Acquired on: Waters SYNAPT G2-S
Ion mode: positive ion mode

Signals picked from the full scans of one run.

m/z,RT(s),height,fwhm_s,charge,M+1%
288.920,842,3.2e2,31,-,-
148.112,842,3.1e2,47,-,-
390.819,842,2.6e2,63,-,-
221.163,842,2.1e2,39,-,-
259.886,842,1.9e2,36,-,-
199.942,842,1.9e2,28,-,-
252.829,842,1.8e2,32,-,-
407.820,842,1.5e2,23,-,-
197.909,845,8.3e2,47,-,-
287.915,845,6.9e2,36,-,-
133.912,845,5.4e2,43,-,-
227.937,845,2.0e2,28,-,-
359.828,850,3.2e2,23,-,-
394.850,850,2.5e2,44,-,-
270.888,850,2.2e2,28,-,-
197.921,850,2.0e2,31,-,-
369.832,850,1.9e2,44,-,-
153.065,850,1.7e2,36,-,-
231.911,853,4.3e2,44,-,-
191.929,853,4.1e2,40,-,-
269.907,857,7.6e2,28,-,-
275.877,857,3.6e2,42,-,-
157.962,857,3.3e2,43,-,-
348.887,857,3.0e2,51,-,-
313.884,857,2.7e2,39,-,-
189.936,857,2.6e2,32,-,-
238.931,857,2.5e2,34,-,-
402.812,857,1.2e2,28,-,-
194.939,861,3.4e2,36,-,-
102.014,861,2.7e2,39,-,-
247.881,861,2.5e2,40,-,-
149.928,861,2.4e2,39,-,-
202.961,861,2.3e2,55,-,-
251.910,861,2.1e2,20,-,-
326.860,865,1.6e2,34,-,-
211.938,873,1.8e2,15,-,-
264.933,878,2.0e2,34,-,-
215.016,881,3.0e2,40,-,-
177.954,881,1.6e2,19,-,-
